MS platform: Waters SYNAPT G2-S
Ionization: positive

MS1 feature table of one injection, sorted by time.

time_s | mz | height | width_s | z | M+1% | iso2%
639 | 789.6243 | 4.8e2 | 28 | - | - | -
639 | 165.1135 | 4.7e2 | 60 | - | - | -
639 | 822.5796 | 4.4e2 | 37 | - | - | -
639 | 671.5684 | 4.0e2 | 81 | - | - | -
639 | 149.1072 | 3.7e2 | 45 | - | - | -
639 | 245.1368 | 3.2e2 | 35 | - | - | -
639 | 104.1066 | 3.1e2 | 40 | - | - | -
642 | 774.5215 | 2.0e3 | 20 | - | - | -
642 | 664.5835 | 1.7e3 | 15 | - | - | -
642 | 794.6008 | 1.6e3 | 32 | 1 | 47 | -
642 | 762.4969 | 1.5e3 | 65 | 1 | 53 | -
642 | 819.5632 | 1.2e3 | 37 | - | - | -
642 | 795.5999 | 8.0e2 | 20 | - | - | -
642 | 835.5397 | 7.7e2 | 20 | - | - | -
642 | 601.5162 | 6.5e2 | 28 | - | - | -
642 | 774.6002 | 5.5e2 | 65 | - | - | -
642 | 826.5752 | 4.9e2 | 16 | - | - | -
642 | 776.5360 | 4.3e2 | 23 | - | - | -
642 | 301.0748 | 4.2e2 | 48 | - | - | -
642 | 818.5048 | 4.0e2 | 33 | - | - | -
642 | 773.5051 | 3.3e2 | 16 | - | - | -
647 | 337.2723 | 7.9e2 | 16 | - | - | -
647 | 763.4999 | 6.8e2 | 48 | - | - | -
647 | 826.5463 | 6.2e2 | 53 | - | - | -
647 | 383.3198 | 3.8e2 | 20 | - | - | -
647 | 835.5162 | 3.8e2 | 28 | - | - | -
647 | 744.5710 | 2.7e2 | 16 | - | - | -
651 | 633.4703 | 1.4e3 | 12 | - | - | -
651 | 788.6193 | 7.6e2 | 28 | - | - | -
651 | 819.0611 | 6.5e2 | 20 | - | - | -
651 | 794.0485 | 4.0e2 | 28 | - | - | -
651 | 802.5525 | 3.0e2 | 32 | - | - | -
655 | 679.4645 | 1.6e3 | 20 | - | - | -
655 | 798.5312 | 1.5e3 | 28 | - | - | -
655 | 768.5854 | 8.8e2 | 41 | 1 | 73 | -
655 | 743.5201 | 4.1e2 | 40 | - | - | -
655 | 125.0713 | 3.9e2 | 88 | - | - | -
659 | 811.6056 | 7.9e2 | 12 | - | - | -
659 | 789.5116 | 7.7e2 | 65 | - | - | -
659 | 724.4471 | 6.8e2 | 28 | - | - | -
659 | 107.0600 | 2.7e2 | 96 | - | - | -
664 | 756.5505 | 1.8e3 | 20 | 1 | 44 | -
664 | 741.5048 | 1.7e3 | 33 | - | - | -
664 | 830.5167 | 1.5e3 | 20 | - | - | -
664 | 722.5923 | 1.5e3 | 23 | - | - | -
664 | 783.5727 | 9.3e2 | 25 | - | - | -
664 | 810.5085 | 8.2e2 | 36 | - | - | -
664 | 825.5215 | 7.7e2 | 40 | - | - | -
664 | 796.5698 | 7.3e2 | 43 | - | - | -
664 | 645.4018 | 6.0e2 | 25 | - | - | -
664 | 847.5587 | 6.0e2 | 45 | - | - | -
664 | 687.5420 | 4.8e2 | 28 | - | - | -
664 | 841.6613 | 4.5e2 | 109 | - | - | -
664 | 151.1229 | 3.5e2 | 43 | - | - | -
664 | 421.2310 | 2.7e2 | 28 | - | - | -
667 | 840.5736 | 1.9e3 | 20 | 1 | 32 | -
667 | 826.5089 | 1.8e3 | 28 | - | - | -
667 | 846.5450 | 1.3e3 | 20 | - | - | -
667 | 797.5514 | 1.2e3 | 40 | - | - | -
667 | 382.3146 | 1.1e3 | 190 | - | - | -
667 | 834.4893 | 5.7e2 | 28 | - | - | -
667 | 185.1158 | 5.7e2 | 48 | - | - | -
667 | 301.1617 | 4.3e2 | 70 | - | - | -
667 | 255.1196 | 2.6e2 | 61 | - | - | -
671 | 794.5261 | 2.1e3 | 20 | 1 | 38 | -
671 | 441.2967 | 1.8e3 | 20 | - | - | -
671 | 829.5057 | 1.2e3 | 36 | - | - | -
671 | 715.4775 | 1.0e3 | 28 | - | - | -
671 | 805.4902 | 5.5e2 | 60 | - | - | -
671 | 280.0956 | 4.2e2 | 93 | - | - | -
671 | 368.4244 | 3.7e2 | 113 | - | - | -
675 | 774.5582 | 1.5e3 | 40 | 1 | 31 | -
675 | 798.5598 | 1.3e3 | 32 | - | - | -
675 | 673.4956 | 7.6e2 | 36 | - | - | -
675 | 803.5507 | 7.1e2 | 23 | - | - | -
675 | 811.5080 | 6.3e2 | 68 | - | - | -
675 | 848.5777 | 5.3e2 | 32 | - | - | -
675 | 818.5464 | 5.0e2 | 28 | - | - | -
675 | 331.2085 | 4.4e2 | 100 | - | - | -
675 | 337.1034 | 3.5e2 | 65 | - | - | -
675 | 239.0886 | 3.3e2 | 56 | - | - | -
679 | 441.2929 | 1.6e3 | 32 | - | - | -
679 | 317.1195 | 1.5e3 | 73 | - | - | -
679 | 821.5513 | 8.3e2 | 16 | - | - | -
679 | 717.5063 | 7.7e2 | 36 | - | - | -
679 | 365.1341 | 6.6e2 | 93 | - | - | -
679 | 163.0979 | 5.6e2 | 88 | - | - | -
679 | 778.4920 | 5.6e2 | 36 | - | - | -
679 | 800.6122 | 3.6e2 | 113 | - | - | -
679 | 180.1133 | 3.2e2 | 48 | - | - | -
679 | 135.0915 | 2.5e2 | 32 | - | - | -
683 | 797.5412 | 1.0e3 | 33 | - | - | -
683 | 724.6029 | 8.0e2 | 25 | - | - | -
683 | 810.4932 | 6.5e2 | 65 | - | - | -
683 | 139.0984 | 6.0e2 | 48 | - | - | -
683 | 201.0731 | 5.9e2 | 88 | - | - | -
683 | 176.1182 | 4.8e2 | 88 | - | - | -
683 | 701.5287 | 4.3e2 | 45 | - | - | -
683 | 191.1285 | 3.6e2 | 25 | - | - | -
683 | 227.1248 | 3.5e2 | 40 | - | - | -
687 | 173.0786 | 1.7e3 | 137 | - | - | -
687 | 125.0824 | 1.6e3 | 146 | - | - | -
687 | 261.1090 | 1.1e3 | 101 | - | - | -
687 | 273.0943 | 9.0e2 | 91 | - | - | -
687 | 148.0866 | 7.8e2 | 56 | - | - | -
687 | 150.1025 | 6.4e2 | 153 | - | - | -
687 | 718.5055 | 5.7e2 | 40 | - | - | -
687 | 243.1202 | 5.3e2 | 76 | - | - | -
687 | 164.1185 | 4.7e2 | 97 | - | - | -
687 | 834.5092 | 3.8e2 | 28 | - | - | -
692 | 215.1253 | 1.6e3 | 141 | - | - | -
692 | 800.5184 | 1.5e3 | 40 | 1 | 45 | -
692 | 273.1667 | 1.2e3 | 144 | - | - | -
692 | 845.5508 | 1.1e3 | 15 | - | - | -
692 | 138.1027 | 8.4e2 | 124 | - | - | -
692 | 794.5378 | 8.3e2 | 32 | - | - | -
692 | 743.5290 | 7.7e2 | 25 | - | - | -
692 | 257.1356 | 7.7e2 | 129 | - | - | -
692 | 405.1742 | 6.4e2 | 23 | - | - | -
692 | 233.0779 | 5.8e2 | 65 | - | - | -
692 | 136.0873 | 4.2e2 | 84 | - | - | -
692 | 179.1180 | 4.1e2 | 28 | - | - | -
692 | 193.1324 | 3.9e2 | 32 | - | - | -
692 | 133.0763 | 3.9e2 | 96 | - | - | -
692 | 230.1456 | 3.7e2 | 25 | - | - | -
692 | 161.1076 | 3.3e2 | 20 | - | - | -
692 | 754.4772 | 3.0e2 | 28 | - | - | -
692 | 793.5387 | 2.6e2 | 53 | - | - | -
692 | 849.5842 | 2.6e2 | 43 | - | - | -
695 | 713.5305 | 7.8e2 | 15 | - | - | -
695 | 520.3521 | 6.9e2 | 80 | - | - | -
695 | 335.1245 | 6.0e2 | 88 | - | - | -
695 | 315.1768 | 5.4e2 | 113 | - | - | -
695 | 666.4941 | 5.3e2 | 36 | - | - | -
695 | 301.0746 | 4.5e2 | 20 | - | - | -
695 | 163.1220 | 4.3e2 | 28 | - | - | -
695 | 659.3925 | 4.1e2 | 35 | - | - | -
695 | 313.1611 | 4.0e2 | 32 | - | - | -
695 | 600.5058 | 3.2e2 | 20 | - | - | -
695 | 802.4785 | 3.2e2 | 41 | - | - | -
695 | 497.2767 | 2.9e2 | 36 | - | - | -
699 | 613.4759 | 1.7e3 | 15 | - | - | -
699 | 523.4476 | 1.6e3 | 12 | - | - | -
699 | 746.5629 | 1.0e3 | 20 | 1 | 42 | -
699 | 836.5448 | 7.8e2 | 23 | - | - | -
699 | 137.1073 | 7.2e2 | 136 | - | - | -
699 | 643.4129 | 7.0e2 | 23 | - | - | -
699 | 213.1458 | 6.7e2 | 138 | - | - | -
699 | 152.1181 | 5.7e2 | 104 | - | - | -
699 | 736.6035 | 5.4e2 | 16 | - | - | -
699 | 838.5309 | 4.9e2 | 28 | - | - | -
699 | 731.5062 | 3.9e2 | 53 | - | - | -
699 | 149.1074 | 3.9e2 | 93 | - | - | -
699 | 153.1024 | 3.9e2 | 40 | - | - | -
699 | 354.2811 | 3.6e2 | 36 | - | - | -
699 | 139.9879 | 3.4e2 | 68 | - | - | -
699 | 842.6633 | 3.2e2 | 68 | - | - | -
699 | 784.5347 | 3.2e2 | 23 | - | - | -
703 | 125.1074 | 1.2e3 | 136 | - | - | -
703 | 763.5136 | 9.8e2 | 40 | - | - | -
703 | 729.5074 | 7.4e2 | 20 | - | - | -
703 | 725.5375 | 5.3e2 | 33 | - | - | -
703 | 792.5765 | 4.2e2 | 51 | - | - | -
707 | 767.4582 | 7.8e2 | 36 | - | - | -
707 | 779.5250 | 6.3e2 | 48 | - | - | -
707 | 743.5116 | 6.1e2 | 64 | - | - | -
707 | 799.5657 | 5.8e2 | 48 | - | - | -
707 | 817.4956 | 5.4e2 | 48 | - | - | -
707 | 816.4811 | 5.0e2 | 28 | - | - | -
707 | 731.5246 | 1.9e2 | 40 | - | - | -
712 | 772.5834 | 1.9e3 | 64 | 1 | 53 | -
712 | 689.5067 | 1.8e3 | 16 | - | - | -
712 | 705.4815 | 1.7e3 | 16 | - | - | -
712 | 812.5179 | 1.0e3 | 48 | - | - | -
712 | 823.5583 | 9.8e2 | 40 | - | - | -
712 | 842.5787 | 6.6e2 | 12 | - | - | -
712 | 810.5457 | 5.5e2 | 41 | - | - | -
712 | 836.5195 | 5.1e2 | 71 | - | - | -
712 | 838.5595 | 4.0e2 | 64 | - | - | -
712 | 231.1208 | 3.6e2 | 64 | - | - | -
712 | 303.1028 | 3.6e2 | 32 | - | - | -
712 | 746.6005 | 3.4e2 | 76 | - | - | -
712 | 830.0515 | 3.2e2 | 25 | - | - | -
712 | 167.1176 | 2.4e2 | 45 | - | - | -
715 | 836.6101 | 1.9e3 | 40 | 1 | 33 | 27
715 | 794.5637 | 1.2e3 | 32 | 1 | 63 | -
715 | 839.5406 | 1.1e3 | 20 | - | - | -
715 | 793.4685 | 1.0e3 | 16 | - | - | -
715 | 846.5611 | 6.7e2 | 56 | - | - | -
715 | 746.5702 | 6.6e2 | 48 | - | - | -
715 | 130.0649 | 6.1e2 | 133 | - | - | -
715 | 695.5617 | 4.7e2 | 20 | - | - | -
715 | 301.1624 | 4.4e2 | 61 | - | - | -
715 | 783.4301 | 4.3e2 | 23 | - | - | -
715 | 824.5866 | 3.4e2 | 36 | - | - | -
715 | 216.1256 | 3.3e2 | 76 | - | - | -
720 | 782.5642 | 1.7e3 | 20 | - | - | -
720 | 776.5170 | 1.3e3 | 56 | 1 | 48 | -
720 | 816.4923 | 9.8e2 | 56 | - | - | -
720 | 792.4896 | 7.6e2 | 45 | - | - | -
720 | 819.5856 | 7.6e2 | 36 | - | - | -
720 | 773.5014 | 7.2e2 | 43 | - | - | -
720 | 811.5418 | 5.7e2 | 84 | - | - | -
720 | 739.4879 | 5.3e2 | 36 | - | - | -
720 | 842.5641 | 5.3e2 | 33 | - | - | -
720 | 814.5201 | 4.7e2 | 56 | - | - | -
720 | 801.5342 | 3.9e2 | 20 | - | - | -
720 | 849.7695 | 3.5e2 | 45 | - | - | -
720 | 757.5382 | 3.1e2 | 33 | - | - | -
720 | 165.1018 | 2.9e2 | 88 | - | - | -
723 | 772.5743 | 1.5e3 | 68 | 1 | 67 | 78
723 | 782.5457 | 1.1e3 | 28 | - | - | -
723 | 837.6077 | 7.4e2 | 36 | - | - | -
723 | 800.5735 | 6.9e2 | 64 | - | - | -
723 | 843.5729 | 5.9e2 | 33 | - | - | -
723 | 821.5551 | 5.5e2 | 61 | - | - | -
723 | 375.2163 | 5.4e2 | 32 | - | - | -
723 | 311.2536 | 3.2e2 | 48 | - | - | -
723 | 190.1339 | 3.1e2 | 80 | - | - | -
723 | 705.4978 | 3.0e2 | 28 | - | - | -
727 | 842.5901 | 6.6e2 | 15 | - | - | -
727 | 261.1305 | 6.4e2 | 15 | - | - | -
727 | 755.5200 | 5.7e2 | 28 | - | - | -
727 | 165.1385 | 4.5e2 | 93 | - | - | -
727 | 800.5086 | 4.0e2 | 28 | - | - | -
727 | 784.4905 | 3.7e2 | 73 | 1 | 58 | -
727 | 297.2391 | 3.6e2 | 36 | - | - | -
727 | 813.5193 | 3.3e2 | 43 | - | - | -
727 | 825.6906 | 3.1e2 | 16 | - | - | -
727 | 191.1294 | 3.1e2 | 32 | - | - | -
727 | 255.1203 | 2.3e2 | 32 | - | - | -
732 | 824.5753 | 8.5e2 | 20 | - | - | -
732 | 111.0918 | 7.9e2 | 133 | - | - | -
732 | 773.5115 | 7.6e2 | 33 | 1 | 59 | -
732 | 245.0993 | 6.3e2 | 40 | - | - | -
732 | 798.5920 | 3.9e2 | 48 | - | - | -
732 | 301.0736 | 3.6e2 | 48 | - | - | -
732 | 227.1249 | 3.5e2 | 36 | - | - | -
732 | 139.0860 | 2.9e2 | 45 | - | - | -
732 | 740.5332 | 2.8e2 | 33 | - | - | -
732 | 847.5661 | 2.7e2 | 33 | - | - | -
732 | 155.1546 | 2.6e2 | 73 | - | - | -
735 | 136.1120 | 7.1e2 | 164 | - | - | -
735 | 166.1090 | 5.0e2 | 20 | - | - | -
735 | 815.5278 | 4.6e2 | 68 | - | - | -
735 | 704.4900 | 4.6e2 | 41 | - | - | -
735 | 794.4923 | 3.8e2 | 25 | - | - | -
735 | 575.5024 | 3.4e2 | 84 | - | - | -
735 | 761.5942 | 3.0e2 | 76 | - | - | -
735 | 743.5358 | 2.8e2 | 20 | - | - | -
735 | 703.4887 | 2.3e2 | 20 | - | - | -
740 | 647.4822 | 1.9e3 | 16 | - | - | -
740 | 663.4556 | 1.6e3 | 20 | 1 | 69 | -
740 | 673.4968 | 1.2e3 | 12 | - | - | -
740 | 840.5468 | 1.1e3 | 40 | - | - | -
740 | 689.4717 | 1.1e3 | 16 | - | - | -
740 | 174.1277 | 1.0e3 | 236 | - | - | -
740 | 804.4943 | 8.4e2 | 28 | - | - | -
740 | 696.5755 | 6.2e2 | 32 | - | - | -
740 | 239.0888 | 3.9e2 | 40 | - | - | -
740 | 192.1128 | 3.2e2 | 35 | - | - | -
740 | 333.1491 | 2.6e2 | 32 | - | - | -
740 | 152.0827 | 2.4e2 | 32 | - | - | -
743 | 814.5349 | 1.9e3 | 81 | - | - | -
743 | 830.5045 | 6.9e2 | 20 | - | - | -
743 | 271.1511 | 4.9e2 | 121 | - | - | -
743 | 282.2191 | 4.4e2 | 48 | - | - | -
743 | 149.0820 | 4.4e2 | 96 | - | - | -
743 | 711.5354 | 3.4e2 | 36 | - | - | -
743 | 848.7571 | 3.2e2 | 88 | - | - | -
743 | 193.1329 | 2.9e2 | 28 | - | - | -
743 | 180.1134 | 2.8e2 | 20 | - | - | -
748 | 123.0918 | 1.4e3 | 153 | - | - | -
748 | 711.5480 | 9.8e2 | 51 | 1 | 43 | -
748 | 158.0964 | 8.9e2 | 121 | - | - | -
748 | 717.5002 | 6.4e2 | 28 | - | - | -
748 | 333.0936 | 5.9e2 | 33 | - | - | -
748 | 695.5712 | 5.7e2 | 23 | - | - | -
748 | 793.5647 | 5.6e2 | 49 | - | - | -
748 | 769.5405 | 4.5e2 | 32 | - | - | -
748 | 801.5798 | 4.4e2 | 81 | - | - | -
748 | 135.0919 | 3.0e2 | 36 | - | - | -
748 | 157.0850 | 2.3e2 | 23 | - | - | -
748 | 838.6355 | 2.2e2 | 33 | - | - | -
748 | 370.3518 | 2.1e2 | 23 | - | - | -
751 | 179.0637 | 1.4e3 | 144 | - | - | -
751 | 846.7458 | 6.5e2 | 16 | - | - | -
751 | 651.6414 | 6.1e2 | 28 | - | - | -
751 | 108.0809 | 4.3e2 | 56 | - | - | -
751 | 274.1696 | 3.5e2 | 56 | - | - | -
751 | 802.6875 | 2.9e2 | 40 | - | - | -
751 | 120.1024 | 2.9e2 | 28 | - | - | -
751 | 335.1272 | 2.7e2 | 28 | - | - | -
751 | 847.5179 | 2.5e2 | 15 | - | - | -
751 | 264.2669 | 2.4e2 | 20 | - | - | -
755 | 650.6387 | 2.1e3 | 20 | 1 | 26 | -
755 | 813.6526 | 1.2e3 | 40 | - | - | -
755 | 796.6280 | 1.2e3 | 35 | - | - | -
755 | 743.4589 | 8.6e2 | 20 | 1 | 28 | -
755 | 688.6013 | 8.3e2 | 20 | 1 | 46 | -
755 | 236.1662 | 4.4e2 | 166 | - | - | -
755 | 844.5919 | 4.3e2 | 56 | - | - | -
755 | 827.5873 | 3.4e2 | 63 | - | - | -
755 | 779.4880 | 1.9e2 | 20 | - | - | -
760 | 788.6144 | 1.0e3 | 25 | - | - | -
760 | 788.5275 | 5.2e2 | 20 | - | - | -
760 | 332.3285 | 3.9e2 | 61 | - | - | -
760 | 802.5954 | 3.6e2 | 20 | - | - | -
760 | 717.5241 | 3.6e2 | 43 | - | - | -
760 | 827.5734 | 2.1e2 | 28 | - | - | -
763 | 819.6266 | 4.1e2 | 36 | - | - | -
763 | 824.5837 | 3.2e2 | 35 | - | - | -
768 | 835.5803 | 1.8e3 | 45 | 1 | 32 | -
768 | 848.5356 | 1.2e3 | 36 | - | - | -
768 | 646.4882 | 4.7e2 | 20 | - | - | -
768 | 114.0910 | 3.5e2 | 76 | - | - | -
771 | 812.6494 | 1.8e3 | 32 | - | - | -
771 | 806.5151 | 1.1e3 | 25 | - | - | -
771 | 785.5654 | 8.6e2 | 36 | - | - | -
771 | 831.0571 | 6.8e2 | 25 | - | - | -
771 | 848.5197 | 5.5e2 | 28 | - | - | -
771 | 797.6282 | 4.9e2 | 40 | - | - | -
771 | 808.1484 | 4.4e2 | 16 | - | - | -
776 | 795.6241 | 1.5e3 | 45 | - | - | -
776 | 817.5618 | 1.1e3 | 36 | - | - | -
776 | 795.5547 | 8.1e2 | 23 | - | - | -
776 | 807.4964 | 7.8e2 | 25 | - | - | -
776 | 808.0547 | 4.5e2 | 23 | - | - | -
776 | 807.0527 | 4.4e2 | 28 | - | - | -
776 | 807.7052 | 3.0e2 | 28 | - | - | -
776 | 808.1304 | 2.9e2 | 28 | - | - | -
776 | 826.5965 | 2.8e2 | 45 | - | - | -
780 | 825.5481 | 1.4e3 | 20 | - | - | -
780 | 377.1208 | 4.6e2 | 32 | - | - | -
780 | 790.6127 | 3.3e2 | 28 | - | - | -
780 | 832.4959 | 3.1e2 | 33 | - | - | -
780 | 226.1581 | 2.9e2 | 52 | - | - | -
783 | 800.5269 | 5.0e2 | 32 | - | - | -
783 | 787.4575 | 4.0e2 | 20 | - | - | -
783 | 829.6071 | 3.2e2 | 28 | - | - | -
783 | 806.6880 | 2.3e2 | 25 | - | - | -
788 | 763.5806 | 6.7e2 | 33 | - | - | -
788 | 723.4811 | 5.5e2 | 52 | - | - | -
788 | 822.5882 | 3.4e2 | 37 | - | - | -
791 | 279.0929 | 1.4e3 | 23 | - | - | -
791 | 100.1124 | 8.4e2 | 17 | - | - | -
791 | 830.0448 | 6.5e2 | 33 | - | - | -
791 | 139.1229 | 5.7e2 | 17 | - | - | -
791 | 109.0761 | 4.9e2 | 32 | - | - | -
791 | 828.4950 | 4.1e2 | 53 | - | - | -
796 | 125.1075 | 1.5e3 | 20 | - | - | -
796 | 750.6727 | 1.4e3 | 17 | - | - | -
796 | 257.1362 | 7.4e2 | 20 | - | - | -
796 | 261.1310 | 6.6e2 | 17 | - | - | -
796 | 271.1867 | 4.9e2 | 17 | - | - | -
796 | 405.1703 | 4.7e2 | 17 | - | - | -
800 | 173.0785 | 1.8e3 | 33 | - | - | -
800 | 822.5327 | 1.7e3 | 24 | - | - | -
800 | 215.1257 | 1.5e3 | 17 | - | - | -
800 | 478.1975 | 1.5e3 | 13 | - | - | -
800 | 122.0965 | 1.2e3 | 21 | - | - | -
805 | 743.5538 | 1.4e3 | 38 | - | - | -
805 | 772.5848 | 1.2e3 | 16 | - | - | -
808 | 369.3506 | 1.9e3 | 21 | - | - | -
808 | 816.5609 | 1.6e3 | 21 | - | - | -
812 | 333.1496 | 9.4e2 | 29 | - | - | -
817 | 139.9631 | 1.2e3 | 29 | - | - | -
817 | 133.0635 | 1.1e3 | 33 | - | - | -
817 | 154.9902 | 6.8e2 | 33 | - | - | -
821 | 116.9748 | 1.1e3 | 22 | - | - | -
821 | 197.9161 | 1.1e3 | 24 | - | - | -
821 | 239.8890 | 1.1e3 | 24 | - | - | -
821 | 197.8933 | 9.6e2 | 22 | - | - | -
821 | 160.9494 | 8.0e2 | 28 | - | - | -
821 | 211.8933 | 7.0e2 | 17 | - | - | -
821 | 229.8586 | 6.1e2 | 37 | - | - | -
825 | 291.8634 | 1.2e3 | 28 | - | - | -
825 | 273.8548 | 1.1e3 | 17 | - | - | -
825 | 196.8860 | 1.1e3 | 33 | - | - | -
825 | 184.8622 | 4.2e2 | 24 | - | - | -
825 | 271.8602 | 3.3e2 | 36 | - | - | -
829 | 145.9293 | 8.8e2 | 33 | - | - | -
829 | 149.9557 | 6.9e2 | 45 | - | - | -
829 | 288.8623 | 5.0e2 | 33 | - | - | -
829 | 237.8689 | 4.7e2 | 20 | - | - | -
829 | 297.8347 | 4.2e2 | 36 | - | - | -
834 | 127.4578 | 6.0e2 | 20 | - | - | -
834 | 122.9694 | 6.0e2 | 25 | - | - | -
834 | 131.9729 | 5.5e2 | 36 | - | - | -
834 | 151.9440 | 5.1e2 | 36 | - | - | -
834 | 413.7529 | 3.8e2 | 23 | - | - | -
834 | 370.8354 | 3.6e2 | 40 | - | - | -
834 | 215.8655 | 3.2e2 | 23 | - | - | -
837 | 218.8667 | 1.7e3 | 61 | - | - | -
837 | 303.8826 | 1.7e3 | 43 | - | - | -
837 | 172.8615 | 1.4e3 | 45 | - | - | -
837 | 136.4630 | 1.1e3 | 33 | - | - | -
837 | 240.3905 | 8.6e2 | 28 | - | - | -
837 | 173.8695 | 7.6e2 | 45 | - | - | -
837 | 402.8053 | 7.3e2 | 28 | - | - | -
